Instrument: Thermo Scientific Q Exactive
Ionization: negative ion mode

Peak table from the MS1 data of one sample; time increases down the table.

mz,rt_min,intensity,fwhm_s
140.964,17.96,8.3e4,11
154.940,17.96,8.3e4,11
94.951,17.96,7.0e4,5
196.994,17.97,8.0e4,33
156.998,17.98,2.5e5,130
174.955,17.98,3.7e4,59
166.984,17.99,1.6e5,176
154.939,17.99,7.6e4,10
154.947,18.00,1.6e5,107
96.985,18.00,4.0e4,89
96.977,18.01,1.8e5,51
95.980,18.02,2.4e5,143
173.957,18.02,4.8e4,21
95.010,18.05,6.6e4,17
76.970,18.06,1.8e5,128
402.359,18.08,7.5e4,11
430.390,18.09,1.6e5,18
114.936,18.13,1.7e5,10
140.963,18.14,6.7e4,20
96.977,18.24,1.2e5,10
155.064,18.28,6.3e4,4
141.071,18.28,6.1e4,4
95.011,18.28,4.2e4,4
140.964,18.29,6.7e4,7
154.940,18.29,6.7e4,6
141.071,18.40,6.3e4,4
155.064,18.41,6.4e4,4
83.049,18.47,3.7e4,8
154.940,18.51,6.5e4,4
140.964,18.51,6.4e4,4
94.951,18.51,5.2e4,4
96.977,18.52,1.2e5,66
276.932,18.55,9.2e4,90
302.928,18.55,4.9e4,85
197.958,18.57,4.1e4,91
248.973,18.59,4.9e4,66
258.921,18.59,4.6e4,94
140.963,18.60,6.0e4,4
154.940,18.60,5.9e4,3
94.951,18.60,5.1e4,3
155.063,18.63,5.9e4,6
95.010,18.63,4.9e4,6
141.070,18.64,6.1e4,6
155.064,18.67,5.7e4,13
95.010,18.67,5.0e4,15
141.070,18.84,5.8e4,12
83.001,18.92,4.4e4,4
83.050,18.94,3.9e4,6
155.064,19.02,4.3e4,4
140.964,19.06,6.8e4,15
154.941,19.06,5.0e4,24
83.001,19.06,4.5e4,17
94.951,19.06,4.3e4,27
140.963,19.18,7.4e4,6
83.001,19.18,4.6e4,3
141.071,19.25,6.5e4,7
155.064,19.25,3.8e4,8
140.964,19.29,7.6e4,4
140.963,19.39,8.2e4,11
141.071,19.48,7.0e4,4
83.001,19.48,3.7e4,6
140.964,19.49,8.5e4,6
140.963,19.56,8.8e4,9
141.071,19.63,7.5e4,3
141.070,19.68,8.8e4,4
140.963,19.94,1.0e5,13
